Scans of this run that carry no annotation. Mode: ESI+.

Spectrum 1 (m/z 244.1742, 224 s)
93.056  27; 144.079  17; 146.056  26; 158.065  26; 159.070  713; 160.071  73;
162.056  18; 167.063  17; 170.092  14; 172.077  238; 173.083  45; 174.073  15;
175.061  22; 184.076  51; 185.086  35; 186.089  54; 188.075  35; 198.092  21;
242.159  83; 244.172  999

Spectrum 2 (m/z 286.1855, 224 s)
130.050  108; 146.061  223; 158.060  264; 159.067  453; 160.076  286; 162.058  162;
172.082  148; 173.081  230; 174.057  134; 175.065  185; 176.073  100; 184.077  384;
186.061  150; 188.070  100; 198.091  676; 212.107  95; 214.116  104; 226.127  95;
240.238  292; 270.182  300; 284.202  120; 286.182  999

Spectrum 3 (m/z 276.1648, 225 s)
94.067  80; 106.864  94; 146.060  289; 147.067  160; 159.069  94; 165.018  69;
172.076  83; 173.093  61; 175.063  999; 176.071  201; 178.047  94; 186.095  105;
188.072  160; 189.069  99; 202.090  151; 230.086  69; 231.161  69; 252.922  85;
258.149  63; 259.153  77; 273.212  102; 274.184  746

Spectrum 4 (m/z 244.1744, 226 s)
118.067  24; 129.061  25; 130.067  37; 146.060  27; 158.063  35; 159.069  670;
160.074  65; 168.078  37; 169.112  21; 172.075  250; 173.086  88; 174.055  25;
175.061  57; 184.078  158; 184.907  20; 185.082  72; 186.093  34; 187.095  19;
197.097  45; 199.089  16; 242.153  106; 244.171  999

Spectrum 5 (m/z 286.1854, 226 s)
116.054  49; 126.052  58; 144.033  55; 147.067  48; 158.061  140; 159.069  672;
160.076  49; 162.056  150; 171.057  49; 172.077  268; 175.065  54; 183.069  94;
184.073  128; 185.089  104; 188.072  112; 198.094  255; 212.110  76; 240.136  152;
240.231  284; 270.188  389; 284.143  55; 286.181  999

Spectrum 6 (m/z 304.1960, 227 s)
130.062  68; 146.060  87; 158.063  78; 159.071  465; 160.073  73; 162.056  139;
172.084  122; 176.070  85; 183.070  71; 185.089  78; 186.091  89; 189.081  89;
196.069  73; 197.088  75; 198.094  118; 240.148  68; 241.141  89; 284.177  108;
286.185  999; 287.183  277; 288.185  132; 302.174  125

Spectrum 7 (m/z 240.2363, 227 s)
159.069  316; 160.077  78; 166.076  64; 168.083  249; 169.087  96; 172.075  168;
173.081  107; 184.075  999; 185.085  379; 198.101  67; 199.109  52; 204.066  87

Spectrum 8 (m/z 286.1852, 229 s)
146.066  66; 158.058  140; 159.070  655; 160.075  146; 162.055  269; 172.080  382;
173.081  127; 174.055  77; 175.062  156; 183.069  98; 184.075  376; 185.085  151;
186.084  139; 188.070  101; 198.090  219; 199.100  102; 202.088  154; 212.108  126;
240.234  645; 268.171  91; 270.188  878; 286.182  999

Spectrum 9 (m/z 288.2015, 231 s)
130.069  51; 147.071  81; 158.058  149; 159.069  733; 160.072  157; 162.059  177;
172.075  169; 173.082  97; 175.065  62; 176.072  63; 184.077  179; 185.084  56;
186.085  157; 198.092  366; 199.096  110; 212.112  106; 241.233  77; 268.171  68;
270.189  774; 271.191  225; 286.183  575; 288.198  999

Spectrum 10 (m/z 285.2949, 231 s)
132.047  113; 145.053  115; 159.070  999; 162.061  209; 171.065  84; 172.077  132;
174.055  124; 175.061  170; 176.071  141; 183.064  79; 184.076  227; 184.180  110;
185.084  317; 186.060  137; 188.074  119; 198.093  339; 199.096  112; 212.120  91;
226.125  128; 240.142  221; 240.235  306; 270.187  273

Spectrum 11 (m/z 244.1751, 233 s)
105.033  12; 130.066  27; 145.053  16; 146.060  34; 147.072  23; 158.062  18;
159.070  443; 160.073  47; 168.078  33; 171.064  12; 172.078  147; 173.082  29;
174.061  28; 175.064  58; 184.078  134; 185.084  62; 186.089  16; 188.076  17;
196.132  16; 210.074  13; 242.153  74; 244.172  999

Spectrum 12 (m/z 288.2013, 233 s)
158.062  60; 159.069  425; 160.074  112; 162.056  102; 172.076  181; 173.075  82;
175.064  178; 183.070  72; 184.079  186; 185.083  45; 186.091  137; 188.074  54;
198.091  201; 200.076  45; 201.075  47; 202.081  55; 212.109  66; 240.138  52;
240.234  49; 270.186  95; 286.179  473; 288.197  999

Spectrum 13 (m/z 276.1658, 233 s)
130.065  85; 131.067  71; 146.062  107; 147.079  121; 148.077  67; 158.063  95;
159.070  135; 160.077  69; 162.057  123; 172.081  121; 174.062  186; 175.064  999;
178.051  67; 186.098  105; 188.079  117; 189.076  129; 202.092  164; 210.915  67;
234.185  65; 273.205  252; 274.182  690; 276.164  313

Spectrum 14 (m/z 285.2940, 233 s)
130.074  95; 156.079  95; 158.067  248; 159.069  449; 160.076  354; 168.078  130;
170.051  159; 172.080  172; 173.089  95; 174.057  312; 175.064  275; 183.072  365;
184.078  415; 185.079  246; 186.070  111; 198.092  999; 226.121  127; 240.143  307;
240.237  494; 244.170  106; 268.168  135; 270.185  251

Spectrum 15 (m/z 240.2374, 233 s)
155.077  115; 159.065  620; 168.085  533; 172.076  752; 173.081  165; 184.077  999;
185.084  741; 186.090  132; 187.107  209; 198.092  115; 199.053  126; 227.080  115

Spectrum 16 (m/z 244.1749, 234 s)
131.074  11; 144.049  15; 145.049  9; 146.062  22; 147.072  13; 158.062  29;
159.068  448; 160.073  96; 168.084  55; 172.078  207; 173.083  52; 174.097  9;
175.064  61; 184.077  300; 185.083  179; 186.086  77; 199.098  11; 200.107  17;
242.156  201; 244.172  999

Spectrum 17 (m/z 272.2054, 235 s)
95.090  10; 145.054  16; 158.061  11; 159.069  375; 160.074  67; 162.053  12;
166.076  9; 168.082  50; 172.077  171; 173.081  23; 175.064  38; 183.086  9;
184.078  331; 185.082  107; 186.090  98; 188.095  9; 198.092  44; 199.099  26;
200.126  9; 201.079  9; 270.186  390; 272.202  999

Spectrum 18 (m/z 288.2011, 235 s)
116.051  66; 131.075  53; 146.062  80; 158.061  224; 159.069  571; 160.070  177;
162.057  285; 172.079  156; 174.057  51; 175.065  258; 183.068  226; 184.078  472;
185.082  136; 186.080  205; 188.072  171; 198.093  212; 212.109  86; 214.126  51;
240.238  63; 270.184  96; 286.183  553; 288.199  999

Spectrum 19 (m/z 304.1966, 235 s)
119.074  88; 146.064  83; 157.916  88; 159.068  138; 160.065  74; 162.054  193;
174.055  176; 175.064  165; 176.074  193; 184.076  99; 185.081  96; 186.050  88;
197.017  85; 199.098  91; 200.062  77; 201.082  74; 240.133  96; 240.232  135;
268.158  94; 281.193  74; 286.184  999; 302.177  121

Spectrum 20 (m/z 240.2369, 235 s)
143.071  31; 145.060  38; 158.064  27; 159.070  288; 168.080  143; 169.096  25;
170.059  49; 172.074  128; 182.058  35; 184.077  999; 185.085  403; 186.091  78;
194.076  29; 196.088  42; 198.089  29; 199.107  43; 200.062  26; 221.107  25

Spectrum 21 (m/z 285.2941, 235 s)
131.075  124; 144.049  150; 158.065  250; 159.069  999; 160.078  203; 162.057  598;
167.072  159; 172.081  360; 173.081  156; 174.059  183; 175.065  307; 183.070  212;
184.078  477; 185.086  230; 186.085  147; 198.094  819; 199.094  371; 200.076  139;
212.108  150; 226.116  153; 240.147  248; 240.236  448

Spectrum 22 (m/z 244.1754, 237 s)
130.066  15; 158.060  23; 159.069  564; 160.073  75; 172.078  172; 173.081  35;
184.076  104; 185.085  43; 186.086  24; 242.154  64; 244.172  999

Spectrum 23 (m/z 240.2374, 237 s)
128.071  34; 146.068  27; 159.067  214; 160.075  33; 167.071  39; 168.080  68;
172.077  48; 184.077  999; 185.084  405; 186.092  53; 198.092  48; 200.070  41

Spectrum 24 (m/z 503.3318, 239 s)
153.124  95; 159.079  53; 230.246  101; 231.248  118; 244.170  999; 245.177  378;
246.161  101; 258.180  95; 260.167  380; 261.164  187; 298.146  126; 321.695  95;
409.163  73; 418.388  67

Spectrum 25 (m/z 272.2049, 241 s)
130.062  10; 158.062  25; 159.070  338; 160.074  42; 162.052  9; 168.083  32;
169.087  9; 172.077  174; 173.084  36; 175.062  15; 184.077  214; 185.083  148;
186.089  73; 187.087  8; 188.069  15; 196.078  10; 198.091  38; 199.097  12;
202.086  9; 270.186  386; 272.202  999

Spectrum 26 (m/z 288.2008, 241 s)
130.063  82; 146.056  127; 158.062  197; 159.070  999; 160.074  141; 162.054  217;
168.078  128; 172.075  254; 173.078  96; 175.062  384; 176.071  76; 183.069  92;
184.076  342; 185.084  106; 186.088  274; 188.074  240; 198.090  261; 199.098  147;
200.078  92; 212.108  96; 226.124  92; 286.182  711

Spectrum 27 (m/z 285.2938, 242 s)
146.060  147; 158.063  143; 159.068  796; 160.073  226; 162.058  269; 168.084  75;
172.074  260; 174.059  109; 175.064  292; 183.063  96; 184.076  769; 185.085  158;
186.089  271; 188.072  102; 197.086  75; 198.095  999; 199.093  160; 226.126  164;
240.138  90; 240.237  674; 241.235  107; 270.182  143

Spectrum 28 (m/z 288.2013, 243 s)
146.055  100; 158.059  148; 159.068  999; 160.074  131; 162.057  194; 172.075  555;
175.064  369; 176.066  107; 184.075  314; 185.080  109; 186.089  394; 188.067  121;
189.073  100; 198.093  482; 199.097  86; 212.105  92; 214.120  65; 216.100  75;
226.124  68; 240.224  87; 270.194  91; 286.181  960

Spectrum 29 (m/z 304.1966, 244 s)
147.066  56; 159.069  466; 162.056  58; 174.046  80; 175.060  280; 176.066  274;
186.058  238; 192.073  60; 200.069  66; 201.078  92; 202.049  58; 217.092  84;
221.135  80; 228.108  58; 255.095  58; 257.135  100; 284.203  66; 286.179  999;
287.186  114; 292.930  72; 302.180  200; 304.195  66

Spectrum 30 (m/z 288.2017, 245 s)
146.059  126; 156.088  96; 158.063  157; 159.070  999; 160.070  119; 162.055  237;
172.078  378; 173.082  224; 174.059  130; 175.064  620; 176.064  79; 183.070  201;
184.077  549; 185.083  126; 186.089  414; 188.072  168; 198.093  437; 199.095  103;
200.098  134; 212.111  87; 226.124  134; 286.182  910

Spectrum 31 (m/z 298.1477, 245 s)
146.067  228; 157.067  129; 158.063  179; 159.065  999; 160.109  222; 167.079  173;
172.079  623; 173.078  456; 186.087  117; 187.097  166; 198.091  185; 212.111  148;
213.114  154; 227.098  136; 235.982  197; 245.106  154; 296.207  253

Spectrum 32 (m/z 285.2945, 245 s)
146.060  181; 158.061  338; 159.068  845; 162.056  214; 172.079  290; 174.057  194;
175.062  598; 176.071  261; 183.064  282; 184.076  999; 185.085  279; 186.080  314;
188.073  248; 198.093  922; 200.075  143; 202.084  153; 212.105  225; 213.112  178;
214.123  113; 240.136  166; 240.232  603; 268.167  133

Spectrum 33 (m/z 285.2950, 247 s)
146.061  154; 158.062  264; 159.069  999; 160.075  154; 162.056  318; 172.077  141;
173.085  87; 174.057  118; 175.061  363; 183.073  178; 184.076  318; 185.085  173;
186.080  257; 188.071  149; 198.092  707; 199.096  103; 202.092  99; 212.109  211;
226.123  133; 240.142  103; 240.233  377; 241.238  110

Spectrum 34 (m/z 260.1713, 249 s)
130.068  10; 133.054  10; 146.062  54; 147.069  100; 159.068  24; 175.065  465;
176.069  63; 186.059  21; 188.072  75; 189.080  26; 260.168  999

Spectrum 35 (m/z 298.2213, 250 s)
145.060  64; 146.060  61; 158.064  102; 159.068  503; 160.077  68; 161.079  66;
163.116  68; 172.079  500; 173.082  342; 174.055  64; 178.175  59; 184.070  132;
185.083  118; 186.090  139; 198.092  120; 199.101  156; 210.092  156; 212.111  59;
226.140  59; 240.143  102; 296.198  83; 298.218  999

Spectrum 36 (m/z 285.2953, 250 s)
146.060  164; 147.071  113; 158.062  280; 159.068  934; 160.076  159; 162.058  360;
172.076  492; 175.061  377; 176.073  85; 183.069  260; 184.076  999; 185.082  245;
186.080  292; 188.069  164; 198.093  969; 199.097  232; 200.078  184; 202.091  123;
212.109  124; 240.230  254; 241.241  165; 270.183  87

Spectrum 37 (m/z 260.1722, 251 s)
146.062  56; 147.069  84; 175.065  554; 176.068  57; 188.073  89; 189.077  22;
260.169  999

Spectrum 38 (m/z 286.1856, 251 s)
130.067  69; 146.062  79; 158.062  217; 159.069  588; 160.075  152; 162.056  169;
172.077  269; 175.064  313; 176.069  86; 183.070  120; 184.075  424; 185.085  93;
186.085  200; 188.071  138; 198.093  481; 199.098  98; 200.102  78; 212.107  98;
240.233  90; 268.174  72; 284.206  87; 286.183  999

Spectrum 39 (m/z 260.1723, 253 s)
146.062  63; 147.070  85; 175.065  519; 176.068  57; 188.073  87; 189.077  18;
260.169  999

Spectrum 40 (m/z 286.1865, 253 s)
146.064  80; 158.062  208; 159.069  832; 160.073  95; 162.057  292; 172.076  410;
174.058  116; 175.065  460; 176.074  132; 183.072  244; 184.076  930; 185.085  198;
186.087  301; 188.072  157; 198.093  999; 199.096  259; 200.075  104; 212.107  130;
226.122  151; 240.140  84; 240.233  254; 284.205  92

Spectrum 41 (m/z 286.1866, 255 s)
130.068  62; 146.061  78; 158.062  151; 159.069  540; 160.075  91; 162.057  155;
172.076  129; 174.058  66; 175.065  220; 176.073  45; 183.070  138; 184.077  407;
185.083  125; 186.083  106; 188.071  87; 198.093  332; 199.096  64; 202.088  48;
212.107  60; 240.141  65; 284.201  53; 286.183  999

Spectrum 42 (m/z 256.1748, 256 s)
130.066  65; 146.061  246; 147.076  68; 158.060  68; 159.068  625; 160.076  224;
172.078  384; 174.053  133; 175.062  649; 177.045  87; 182.101  82; 184.074  719;
185.087  251; 186.059  999; 187.056  195; 188.069  251; 198.098  157; 200.076  111;
202.086  171; 214.084  72; 252.956  104; 256.172  555

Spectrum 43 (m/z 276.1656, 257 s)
146.061  82; 147.069  154; 158.063  35; 159.070  173; 160.072  72; 161.076  25;
162.054  35; 163.058  35; 172.079  41; 173.084  47; 174.061  55; 175.063  999;
176.067  140; 186.093  109; 188.073  178; 189.078  53; 202.087  112; 203.090  26;
230.116  23; 273.210  92; 274.181  632; 276.163  283

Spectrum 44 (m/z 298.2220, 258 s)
154.062  44; 158.060  30; 159.069  585; 160.076  120; 168.078  35; 170.100  28;
172.075  538; 173.086  63; 174.069  35; 184.077  28; 185.084  32; 186.091  59;
188.076  74; 196.079  29; 200.107  36; 225.115  35; 226.130  62; 240.236  28;
241.142  38; 282.189  51; 296.212  44; 298.221  999

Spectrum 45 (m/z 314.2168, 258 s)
153.075  75; 156.079  82; 158.060  118; 159.068  468; 160.077  103; 162.058  89;
172.077  235; 174.055  85; 175.060  329; 183.074  75; 184.077  75; 186.068  73;
188.078  106; 196.079  275; 197.079  146; 198.093  282; 199.107  122; 211.100  89;
216.107  89; 224.110  143; 268.269  134; 314.214  999

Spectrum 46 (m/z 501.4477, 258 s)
97.071  55; 116.061  40; 144.049  35; 153.128  97; 183.109  49; 212.130  32;
212.236  50; 230.119  30; 230.250  999; 231.253  149; 232.121  122; 232.257  34;
244.180  55; 260.170  50; 261.179  42; 278.112  35; 288.187  47; 290.220  44;
347.041  57; 377.126  50; 404.349  35; 409.209  35

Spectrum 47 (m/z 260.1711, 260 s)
142.067  10; 146.063  75; 147.069  89; 148.075  15; 162.058  18; 174.057  16;
175.065  471; 176.070  66; 186.057  123; 187.061  22; 188.073  93; 189.079  26;
190.084  10; 200.079  18; 258.151  95; 260.167  999

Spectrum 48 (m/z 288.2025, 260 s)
146.062  48; 147.071  28; 158.062  55; 159.069  367; 160.075  43; 162.058  127;
172.078  125; 173.082  28; 175.062  112; 176.071  49; 183.071  32; 184.077  96;
185.082  38; 186.088  108; 188.073  45; 198.093  90; 199.098  24; 200.101  24;
212.110  28; 270.186  30; 286.182  250; 288.199  999

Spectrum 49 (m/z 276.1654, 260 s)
146.061  59; 147.070  69; 159.069  300; 160.073  133; 161.079  35; 162.057  65;
163.053  36; 172.079  104; 173.077  42; 174.060  31; 175.064  824; 176.067  68;
186.091  64; 188.073  212; 189.081  85; 191.059  36; 202.086  143; 203.096  29;
258.149  32; 273.204  193; 274.184  999; 276.166  258

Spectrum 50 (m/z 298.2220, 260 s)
130.066  50; 158.062  32; 159.070  296; 160.073  78; 162.059  38; 172.077  418;
173.087  48; 176.074  37; 177.033  32; 182.101  30; 183.068  49; 185.086  28;
186.088  32; 188.073  44; 196.078  30; 198.090  67; 200.106  40; 210.091  38;
212.018  26; 214.139  30; 296.204  85; 298.220  999

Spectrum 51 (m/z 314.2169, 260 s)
159.070  383; 160.075  92; 162.050  65; 163.059  65; 167.080  88; 172.075  438;
174.056  289; 175.062  147; 176.071  147; 184.072  184; 188.071  348; 200.188  75;
202.086  78; 220.122  67; 228.138  67; 260.067  67; 268.266  101; 269.267  80;
296.203  94; 297.233  63; 312.194  136; 314.214  999

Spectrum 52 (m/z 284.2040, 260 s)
146.063  148; 158.063  123; 159.069  690; 160.075  164; 162.054  291; 172.077  264;
174.055  80; 175.061  383; 176.073  94; 183.070  209; 184.076  859; 185.084  360;
186.058  610; 188.073  151; 198.092  999; 199.102  175; 200.079  109; 201.085  96;
212.109  130; 226.124  171; 240.142  145; 284.204  276

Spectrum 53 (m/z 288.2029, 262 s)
130.068  19; 146.061  21; 158.063  43; 159.070  409; 160.073  57; 162.057  105;
163.059  31; 172.076  159; 173.083  22; 174.057  30; 175.064  121; 176.069  39;
183.070  23; 184.076  81; 186.089  99; 188.072  46; 198.094  74; 199.099  27;
200.102  20; 270.189  25; 286.182  243; 288.199  999

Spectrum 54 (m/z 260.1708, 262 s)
130.068  15; 133.056  11; 146.062  111; 147.068  102; 148.072  15; 159.068  15;
172.078  14; 174.056  25; 175.064  504; 176.067  59; 186.057  228; 187.059  57;
188.073  107; 189.077  21; 200.068  22; 201.089  14; 202.086  16; 258.150  158;
260.167  999

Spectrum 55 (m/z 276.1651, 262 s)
146.061  62; 147.070  122; 148.070  33; 159.071  239; 160.070  151; 161.078  92;
162.058  84; 172.075  125; 173.081  39; 175.064  999; 176.067  61; 177.070  26;
186.091  82; 187.098  32; 188.072  138; 189.073  57; 200.109  25; 202.085  137;
228.147  25; 273.207  270; 274.187  860; 276.163  163

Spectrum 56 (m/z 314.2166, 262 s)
146.057  135; 158.061  100; 159.073  162; 160.068  59; 162.050  95; 171.074  60;
172.079  191; 174.051  59; 175.066  198; 176.077  65; 184.077  330; 186.091  128;
188.069  119; 196.069  55; 198.096  77; 212.111  90; 268.264  197; 275.746  56;
296.202  92; 297.208  57; 312.205  66; 314.215  999

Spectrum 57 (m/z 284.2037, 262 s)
146.057  173; 156.082  109; 158.061  379; 159.069  947; 160.075  197; 162.056  239;
172.077  477; 174.056  185; 175.062  477; 183.071  190; 184.075  816; 185.084  169;
186.058  678; 188.071  208; 196.075  134; 198.093  999; 199.096  156; 202.089  106;
210.098  121; 226.124  150; 240.138  118; 284.202  333

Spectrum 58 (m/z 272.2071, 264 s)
158.059  15; 159.070  426; 160.074  50; 168.083  35; 169.085  11; 172.078  215;
173.082  49; 175.063  13; 184.078  308; 185.084  166; 186.089  73; 198.092  27;
270.189  424; 272.204  999

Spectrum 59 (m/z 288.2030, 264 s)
130.069  21; 146.061  32; 147.067  16; 158.062  66; 159.070  433; 160.074  47;
162.057  112; 172.078  132; 173.085  20; 174.058  18; 175.064  146; 176.073  28;
183.072  16; 184.077  52; 185.086  18; 186.092  135; 188.074  44; 198.092  69;
212.111  20; 214.124  17; 286.183  204; 288.199  999

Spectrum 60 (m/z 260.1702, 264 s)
133.052  13; 146.061  90; 147.068  109; 148.069  18; 159.069  18; 162.056  11;
174.056  57; 175.064  524; 176.067  61; 186.057  201; 187.060  41; 188.073  116;
189.080  50; 200.075  13; 202.086  18; 211.063  11; 258.153  159; 260.167  999

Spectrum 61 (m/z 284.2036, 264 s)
146.061  285; 158.062  241; 159.070  750; 160.076  354; 162.057  137; 172.076  529;
174.056  242; 175.063  448; 176.071  136; 183.068  271; 184.076  836; 185.084  215;
186.061  502; 188.074  297; 197.083  105; 198.093  999; 200.075  140; 202.091  105;
212.108  165; 240.141  112; 268.166  104; 284.207  307

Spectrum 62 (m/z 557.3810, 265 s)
159.071  28; 160.077  58; 162.053  32; 170.075  22; 184.073  34; 185.086  45;
217.125  26; 262.055  31; 270.187  893; 270.805  29; 271.186  216; 272.201  999;
273.208  93; 284.200  29; 285.204  71; 286.181  307; 287.180  42; 288.199  466;
289.197  33; 298.220  97; 425.774  38; 505.746  25

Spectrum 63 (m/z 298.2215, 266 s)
145.053  37; 146.060  35; 159.068  373; 160.076  42; 162.059  47; 172.079  358;
173.084  46; 183.067  68; 184.076  108; 185.083  34; 186.097  36; 188.067  24;
196.079  32; 197.089  26; 198.097  30; 199.098  43; 200.106  59; 210.090  24;
211.107  34; 238.112  32; 296.200  144; 298.218  999

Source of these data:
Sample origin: Pseudomonas aeruginosa
MS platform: microTOF LC
Sample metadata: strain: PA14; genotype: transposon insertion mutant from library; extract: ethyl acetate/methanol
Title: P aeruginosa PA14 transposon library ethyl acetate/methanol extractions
